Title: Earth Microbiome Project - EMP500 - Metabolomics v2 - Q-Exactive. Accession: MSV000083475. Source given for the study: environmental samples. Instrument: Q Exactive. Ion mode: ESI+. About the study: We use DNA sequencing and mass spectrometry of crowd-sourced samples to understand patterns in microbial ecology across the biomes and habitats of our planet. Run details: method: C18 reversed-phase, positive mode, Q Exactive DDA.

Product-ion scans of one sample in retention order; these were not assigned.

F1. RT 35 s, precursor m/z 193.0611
Small (up to 10%): 176.0557 68.0688. Medium (10 to 50%): 165.0364 150.0132 132.0567 131.0491. Large (over 50%): 193.0603 165.0657.

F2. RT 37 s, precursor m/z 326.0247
Small (up to 10%): 309.0009 298.0122 284.0048 254.9582 245.0903 244.0826 238.9822 228.0639 226.9815 226.9629 201.0765 197.9546. Medium (10 to 50%): 272.9688 244.9740 202.0846 100.0504. Large (over 50%): 296.9801 255.9900.

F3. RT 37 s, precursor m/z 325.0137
Small (up to 10%): 297.0173 294.9833 265.9646 245.0860 242.9758 229.0666 225.9697 217.0671 202.0824. Medium (10 to 50%): 325.0118 271.9742 270.9712 253.9919 246.0926 243.9796 203.0882. Large (over 50%): 295.9854 254.9953.

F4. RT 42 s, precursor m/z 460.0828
Small (up to 10%): 442.0709 424.0617 271.1393 200.0816 164.0818 162.0659 146.0596 122.0712. Medium (10 to 50%): 376.0390 253.1302 236.1026 235.1186 218.0920 217.1084 205.1083 181.1080 176.0816. Large (over 50%): 188.0816.

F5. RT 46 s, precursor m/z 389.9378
Small (up to 10%): 372.9099 345.9013 311.0187 268.9973 267.9897 266.9997 265.9921 171.0551. Medium (10 to 50%): 251.9715 249.9734. Large (over 50%): 389.9380 330.8897 60.0560.

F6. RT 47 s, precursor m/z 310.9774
Small (up to 10%): 283.9661 250.9815 249.9602 239.9761 232.1143 215.0876 212.9655 189.0531 173.0664 172.0601 161.0581 134.0471 99.0188 61.0593 61.0530. Medium (10 to 50%): 251.9845 60.0560. Large (over 50%): 310.9771.

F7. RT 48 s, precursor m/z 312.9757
Small (up to 10%): 295.9659 285.9640 241.9745 232.1145 215.0875 214.9633 190.0927 189.0529 173.0664 172.0603 161.0580 134.0471 61.0595 61.0532. Medium (10 to 50%): 252.9794 60.0560. Large (over 50%): 312.9751 253.9824.

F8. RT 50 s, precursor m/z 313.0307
Small (up to 10%): 285.9644 251.9592 241.9744 232.1147 215.0884 190.0931 189.0533 173.0666 172.0611 161.0582 134.0472 61.0595 61.0531. Medium (10 to 50%): 313.0272 252.9794 214.9637 60.0560. Large (over 50%): 253.9825.

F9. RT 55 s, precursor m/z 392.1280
Small (up to 10%): 374.9092 348.1378 311.0201 289.0647 268.9983 267.9905 229.0884 227.0637 186.1057 184.0898 171.0553 127.0323 60.0811. Medium (10 to 50%): 251.9714 126.0245. Large (over 50%): 332.8877 185.0980 60.0560.

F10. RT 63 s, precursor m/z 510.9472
Small (up to 10%): 510.9491 493.9175 467.9439 427.8967 408.8905 343.8873 342.8821 340.9024 308.0887 233.0775 200.0308 184.0898 147.8427 70.0656 60.0560. Medium (10 to 50%): 451.8989 245.0779. Large (over 50%): 84.0556.

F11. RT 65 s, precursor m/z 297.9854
Small (up to 10%): 268.9850 252.9903 244.9741 238.9630 174.0899 174.0666 173.0581 172.0743. Medium (10 to 50%): 273.9722 255.0063 253.9982 245.9774 200.0691 175.0739. Large (over 50%): 280.9854 255.9901 228.9793 148.0630.

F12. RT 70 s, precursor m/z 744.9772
Small (up to 10%): 306.9818 294.9825 264.9606. Medium (10 to 50%): 245.0905 202.0846. Large (over 50%): 324.0089.

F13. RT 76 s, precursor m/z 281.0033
Small (up to 10%): 264.0700 235.9812 210.9860 200.0695 185.0586 174.0900 173.0825 160.0632 157.0638 112.0507 85.0284. Medium (10 to 50%): 236.2372 201.0770 188.1111 187.1075 132.0681. Large (over 50%): 281.0036 202.0847.

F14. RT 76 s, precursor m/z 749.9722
Small (up to 10%): 729.5211 601.3364 297.9843 272.9678 246.0934 245.0915 203.0877 194.8510. Medium (10 to 50%): 202.0844. Large (over 50%): 327.0093 326.0069.

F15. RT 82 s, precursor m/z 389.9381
Small (up to 10%): 311.0197 310.0123 309.0216 308.0135 267.0003 251.9716 249.9733 229.0954 171.0550 80.0496. Medium (10 to 50%): 389.9381. Large (over 50%): 330.8897 60.0560.

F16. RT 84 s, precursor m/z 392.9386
Small (up to 10%): 311.0144 270.0009 268.9937 252.9747 251.9687 230.0991 172.0585 61.0594 61.0530. Medium (10 to 50%): 392.9387 332.8875 312.0224. Large (over 50%): 333.8907 60.0560.

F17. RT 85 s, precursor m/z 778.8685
Small (up to 10%): 391.9355 311.0195 310.0118 309.0214 308.0137 229.0953. Medium (10 to 50%): 389.9380 387.9399 332.8873 328.8920. Large (over 50%): 330.8896 60.0560.

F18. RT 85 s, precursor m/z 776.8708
Small (up to 10%): 311.0180 310.0128 308.0140 249.9741 229.0965. Medium (10 to 50%): 389.9382 387.9399 330.8897 328.8918 309.0218. Large (over 50%): 60.0561.

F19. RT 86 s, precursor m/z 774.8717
Small (up to 10%): 308.0141 266.9995 265.9914 249.9729. Medium (10 to 50%): 309.0215. Large (over 50%): 387.9400 328.8916 60.0560.

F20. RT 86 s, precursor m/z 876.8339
Small (up to 10%): 332.8878 311.0199 310.0110 309.0216 308.0144. Medium (10 to 50%): 391.9361 387.9402 330.8897 328.8915. Large (over 50%): 389.9381 60.0560.

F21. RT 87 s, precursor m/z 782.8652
Small (up to 10%): 392.9385 390.9403 333.8908 331.8921 330.8889 310.0117 251.9713. Medium (10 to 50%): 311.0201. Large (over 50%): 391.9360 332.8877 60.0560.

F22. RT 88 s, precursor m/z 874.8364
Small (up to 10%): 541.7070 514.8688 382.0824 309.0212 308.0153 257.2988 168.2010 166.0769 155.8542 70.0651. Medium (10 to 50%): 330.8900 328.8915. Large (over 50%): 389.9384 387.9400 60.0561.

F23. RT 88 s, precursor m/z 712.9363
Small (up to 10%): 311.0200 310.0132 309.0216 308.0146 306.9816 249.9727 229.0963. Medium (10 to 50%): 387.9403 328.8921 326.0058 324.0088 245.0910 202.0850. Large (over 50%): 389.9381 330.8898 60.0561.

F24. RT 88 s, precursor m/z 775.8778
Small (up to 10%): 566.2023 552.7808 478.3773 310.0237 308.0132 266.9978 155.0549 61.0593 61.0531. Medium (10 to 50%): 388.9430 387.9402 329.8945 309.0212. Large (over 50%): 328.8919 60.0561.

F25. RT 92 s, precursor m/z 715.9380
Small (up to 10%): 325.0107 324.0081 311.0168 246.0925 245.0878 61.0530. Medium (10 to 50%): 392.9369 391.9356 390.9405 389.9383 333.8926 332.8893 331.8920 330.8893 327.0135 326.0075 202.0851. Large (over 50%): 60.0561.

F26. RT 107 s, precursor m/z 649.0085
Small (up to 10%): 357.2256 326.0420 308.9783 298.9336 294.9813 264.9610 244.0835 220.0716 118.0861 104.1353 99.8984. Medium (10 to 50%): 245.0909 202.0850. Large (over 50%): 326.0065 324.0090.

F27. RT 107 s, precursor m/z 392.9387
Small (up to 10%): 311.0147 270.0009 268.9944 252.9747 251.9692 230.0986 61.0594 61.0530. Medium (10 to 50%): 392.9387 332.8877 312.0226. Large (over 50%): 333.8907 60.0560.

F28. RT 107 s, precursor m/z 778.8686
Small (up to 10%): 311.0200 310.0121 309.0211 308.0143 251.9725. Medium (10 to 50%): 391.9369 389.9379 387.9402 332.8875 328.8918. Large (over 50%): 330.8896 60.0560.

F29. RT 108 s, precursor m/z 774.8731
Small (up to 10%): 308.0146 265.9925 249.9736 229.0965. Medium (10 to 50%): 309.0221. Large (over 50%): 387.9401 328.8918 60.0561.

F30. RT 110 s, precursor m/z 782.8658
Small (up to 10%): 392.9406 390.9414 333.8919 331.8926 330.8906 310.0118 267.9899 251.9721. Medium (10 to 50%): 311.0191. Large (over 50%): 391.9359 332.8875 60.0560.

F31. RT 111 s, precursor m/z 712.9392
Small (up to 10%): 311.0199 310.0127 309.0212 308.0137 249.9733 245.0901. Medium (10 to 50%): 387.9400 328.8914 326.0068 324.0088 202.0850. Large (over 50%): 389.9380 330.8897 60.0560.

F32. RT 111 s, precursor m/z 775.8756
Small (up to 10%): 713.1426 610.7719 310.0255 308.0135 229.0920 211.2353 203.0216 79.8762 74.9160 61.0594. Medium (10 to 50%): 388.9428 387.9406 329.8949 309.0194. Large (over 50%): 328.8913 60.0560.

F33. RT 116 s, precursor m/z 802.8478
Small (up to 10%): 469.8922 453.9189 396.2706 393.1991 331.9921 289.9729 198.2306. Medium (10 to 50%): 431.9301. Large (over 50%): 413.9184 411.9200.

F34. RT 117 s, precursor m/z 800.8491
Small (up to 10%): 778.5828 429.9314 375.3706 331.9937 329.9953 289.9722 287.9748 107.1440 85.9792 62.9126. Medium (10 to 50%): 413.9179 409.9230. Large (over 50%): 411.9199.

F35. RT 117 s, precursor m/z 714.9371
Small (up to 10%): 387.9409 328.0390 324.0110 311.0212 310.0124 309.0226 308.0139 251.9734 245.0911 229.0954 157.1083. Medium (10 to 50%): 391.9365 332.8875 326.0060 202.0855. Large (over 50%): 389.9378 330.8896 60.0560.

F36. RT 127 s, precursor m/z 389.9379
Small (up to 10%): 311.0197 310.0115 309.0221 308.0146 268.9986 251.9715 249.9735 229.0958 171.0551 80.0496. Medium (10 to 50%): 389.9384. Large (over 50%): 330.8897 60.0561.

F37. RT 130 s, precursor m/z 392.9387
Small (up to 10%): 311.0147 270.0009 268.9935 251.9694 230.0988 172.0589 61.0530. Medium (10 to 50%): 392.9388 332.8878 312.0228 252.9749 61.0594. Large (over 50%): 333.8908 60.0560.

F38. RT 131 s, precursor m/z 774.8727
Small (up to 10%): 265.9931 249.9733 229.0961. Medium (10 to 50%): 309.0218 308.0139. Large (over 50%): 387.9401 328.8918 60.0561.

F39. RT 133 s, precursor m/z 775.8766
Small (up to 10%): 389.9365 310.0245 309.0205 308.0139 296.7488 265.9350 254.2893 249.9717 198.0503 61.0595 61.0530. Medium (10 to 50%): 388.9429 387.9402 329.8948. Large (over 50%): 328.8919 60.0560.

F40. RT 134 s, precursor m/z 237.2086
Small (up to 10%): 214.1877 209.1959 207.1798 200.1901 171.9389 122.0711. Large (over 50%): 237.2086 228.2034.

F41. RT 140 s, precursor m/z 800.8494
Small (up to 10%): 427.9315 331.9951 329.9951 311.8618 302.9391 289.9696 280.8045 175.9428 59.9414. Medium (10 to 50%): 429.9291 413.9180 409.9206. Large (over 50%): 411.9201.

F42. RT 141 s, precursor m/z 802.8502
Small (up to 10%): 605.9791 540.2395 377.7315 286.0699 64.0705. Medium (10 to 50%): 331.9932. Large (over 50%): 413.9182 411.9196.

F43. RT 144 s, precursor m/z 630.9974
Small (up to 10%): 398.9019 304.9917 204.0767 201.0761 186.0661 174.0662 120.0441 84.0558. Medium (10 to 50%): 385.9059 229.0717 217.0722 203.0923 193.0604 187.0499 165.0656 159.0549. Large (over 50%): 246.0983 176.0815.

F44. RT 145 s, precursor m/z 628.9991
Small (up to 10%): 588.2957 460.0595 459.0503 417.7655 161.0713 70.0654. Medium (10 to 50%): 396.9048 383.9093 317.9863 229.0723 217.0718 204.0776 203.0920 193.0600 187.0499 165.0655. Large (over 50%): 246.0984 176.0820.

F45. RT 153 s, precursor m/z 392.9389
Small (up to 10%): 311.0151 270.0010 268.9940 252.9746 251.9692 230.0988 61.0594 61.0531. Medium (10 to 50%): 392.9388 332.8876 312.0224. Large (over 50%): 333.8908 60.0561.

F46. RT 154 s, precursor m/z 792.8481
Small (up to 10%): 405.9171 401.9195 324.9980 323.0005 311.0200 309.0226 244.0833 201.0768. Medium (10 to 50%): 403.9170 391.9363 387.9404 332.8873 328.8924 281.9929 279.9948. Large (over 50%): 389.9381 330.8896 60.0560.

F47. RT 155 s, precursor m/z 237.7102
Small (up to 10%): 229.2087 229.1921 220.9704 214.1876 207.1798 200.1901 194.1540 171.9391 122.0712. Medium (10 to 50%): 209.1949. Large (over 50%): 228.2034.

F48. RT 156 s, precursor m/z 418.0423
Small (up to 10%): 342.1557 246.0963 230.0895 209.0916 199.0713 195.0871 194.0673 180.0640 163.0868 152.0817 150.0783 148.0866 86.0966 70.0653 60.0560. Medium (10 to 50%): 418.0428 186.0999. Large (over 50%): 245.1130.

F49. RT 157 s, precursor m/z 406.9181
Small (up to 10%): 389.8921 377.8914 353.8805 347.8697 324.9931 308.9745 296.9733 280.9818 246.0939 201.0762 132.0635. Medium (10 to 50%): 406.9181 281.9918 245.0860 228.0596 202.0802. Large (over 50%): 326.0018 282.9962.

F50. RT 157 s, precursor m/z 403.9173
Small (up to 10%): 386.8897 374.8892 333.9028 307.9706 305.9746 295.9720 278.9880 200.0683 136.0505. Medium (10 to 50%): 344.8687 323.0010 244.0826. Large (over 50%): 403.9173 324.9991 281.9933 279.9955 227.0562 201.0768.

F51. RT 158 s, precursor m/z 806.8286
Small (up to 10%): 662.5594 600.6912 441.8752 228.7997. Medium (10 to 50%): 405.9156 401.9186 324.9994 323.0019 281.9931 279.9943 244.0827 227.0564 201.0768. Large (over 50%): 403.9173.

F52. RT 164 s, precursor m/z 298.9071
Small (up to 10%): 206.9135 190.9091 147.9667 145.9698. Medium (10 to 50%): 298.9066 219.9878 217.9909. Large (over 50%): 226.8857.

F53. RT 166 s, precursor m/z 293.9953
Small (up to 10%): 249.8496 215.0801 202.0644 179.0448 173.9370 139.0649 138.0570 128.0402 121.0633 63.9766 60.0560. Medium (10 to 50%): 232.8073 186.8612 171.9393 161.0599 127.0323. Large (over 50%): 293.9982 230.8117.

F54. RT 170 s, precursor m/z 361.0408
Small (up to 10%): 170.1009 142.1057 141.1021 129.0739 128.0705 83.0687 82.0652. Large (over 50%): 361.0404 188.1110 187.1075.

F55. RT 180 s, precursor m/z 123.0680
Small (up to 10%): 69.0531 68.0497 54.0424. Medium (10 to 50%): 80.0496. Large (over 50%): 81.0529.

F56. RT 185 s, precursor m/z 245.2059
Small (up to 10%): 238.2170 234.1851 230.2006 224.2000 208.1878 203.0638 197.1285 174.1563 171.9388 165.1131 142.0513 141.0481 96.0807 70.0653 58.0656. Medium (10 to 50%): 236.2007 222.2034. Large (over 50%): 245.2060.

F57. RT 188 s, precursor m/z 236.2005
Small (up to 10%): 227.1952 218.1651 215.1773 180.1746 168.1130 96.0807 81.0699 69.0701 58.0656 55.0546. Medium (10 to 50%): 208.1877. Large (over 50%): 236.2007.

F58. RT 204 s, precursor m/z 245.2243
Small (up to 10%): 238.2162 231.2092 227.2136 224.2002 222.2035 215.1951 208.1878 171.9393 96.0806 95.0854 81.0700 70.0655 69.0701 58.0656 55.0546. Medium (10 to 50%): 236.2193 236.2000. Large (over 50%): 245.2249.

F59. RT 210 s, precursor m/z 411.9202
Small (up to 10%): 246.0979 217.0715 192.1748 187.0494 163.0974 144.0530 122.0713 84.0811. Medium (10 to 50%): 411.9207. Large (over 50%): 161.0797.

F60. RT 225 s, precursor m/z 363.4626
Small (up to 10%): 333.9423 320.9364 306.9148 197.9672 148.0757 133.1012. Medium (10 to 50%): 321.9435 303.8977 276.8861 226.9939 222.9815 211.9707 147.0679 72.0810 60.0813 58.0656. Large (over 50%): 305.9122 197.0122.

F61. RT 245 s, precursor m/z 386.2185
Medium (10 to 50%): 368.2077 351.1815 229.0715 217.0717 187.0500 141.1270 137.0819 109.1010 96.0556 91.0542 86.0963 85.0287 71.0494 70.0654 67.0545. Large (over 50%): 354.1920 337.1655 246.0983.

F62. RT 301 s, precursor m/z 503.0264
Small (up to 10%): 277.0158 275.0173 265.0153 263.0177 249.0025 223.9891 221.9907 211.9890 209.9915 170.0829 99.0916 86.0965. Medium (10 to 50%): 428.9416 172.0994 143.0727 131.0729. Large (over 50%): 253.0155 251.0177.

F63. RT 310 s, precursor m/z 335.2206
Small (up to 10%): 317.2105 179.1066 151.1118 149.0597 147.0799 143.0853 133.1013 105.0699 95.0855 93.0697 91.0541 81.0699 79.0545. Medium (10 to 50%): 161.0963 121.0647 119.0854 107.0491. Large (over 50%): 335.2192.

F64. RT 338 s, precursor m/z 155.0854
Small (up to 10%): 131.9741 123.0458 119.0434 114.0402 108.9582 95.0490 90.9476 56.9652. Medium (10 to 50%): 155.0852 141.0564 113.9636 72.9373. Large (over 50%): 132.0512.

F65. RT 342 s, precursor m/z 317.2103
Small (up to 10%): 299.1994 137.0957 117.0696 105.0695 95.0853 95.0490 91.0541 79.0543. Medium (10 to 50%): 151.1120 131.0853 121.1008 119.0854 107.0856 93.0698 81.0700 67.0545. Large (over 50%): 317.2088 109.1010.

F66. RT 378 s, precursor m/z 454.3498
Medium (10 to 50%): 454.3495 351.2866. Large (over 50%): 367.2815.

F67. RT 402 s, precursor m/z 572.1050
Small (up to 10%): 493.1862 491.1854 311.0189 309.0207 293.9929 291.9955 267.9901 265.9918 249.9739 139.0977 137.0830 95.0854. Medium (10 to 50%): 310.0111 308.0129 242.2226. Large (over 50%): 389.9377 330.8895 60.0560.

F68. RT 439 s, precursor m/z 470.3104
Small (up to 10%): 422.9968 416.0380 308.8810 246.1237 193.0603 187.0496 176.0821 57.0704. Medium (10 to 50%): 470.3160 229.0728 217.0721 203.0928. Large (over 50%): 246.0983.

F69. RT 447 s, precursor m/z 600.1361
Small (up to 10%): 519.2246 311.0202 309.0219 293.9930 291.9947 267.9903 265.9920 229.0964 139.0978 137.0821 95.0855. Medium (10 to 50%): 310.0118 308.0136 270.2543. Large (over 50%): 389.9379 330.8896 60.0560.

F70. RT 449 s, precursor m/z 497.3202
Small (up to 10%): 469.7348 216.1013 193.1059 178.0857 167.0886 166.0857 152.0703 151.0728 121.1007 87.0009 81.0699 51.9127. Medium (10 to 50%): 437.3251. Large (over 50%): 497.3195 369.2398.

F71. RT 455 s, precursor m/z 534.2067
Small (up to 10%): 503.2383 294.9813 281.0022 264.9624 194.0519 193.8795 175.8472 172.1246 95.0854 90.9851 82.8873. Medium (10 to 50%): 306.9827 245.0903 202.0846. Large (over 50%): 324.0086.

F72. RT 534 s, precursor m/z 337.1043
Small (up to 10%): 297.9399 87.9271 86.9155 56.0857. Medium (10 to 50%): 337.1032 200.9517. Large (over 50%): 64.9777.

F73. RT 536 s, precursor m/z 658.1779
Small (up to 10%): 527.3942 513.8936 77.0720. Medium (10 to 50%): 328.2977 104.0456 60.0560. Large (over 50%): 330.8896.

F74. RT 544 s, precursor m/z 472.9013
Small (up to 10%): 57.0703. Medium (10 to 50%): 417.2543 249.0672 200.9518 64.9777. Large (over 50%): 361.1922 305.1297.
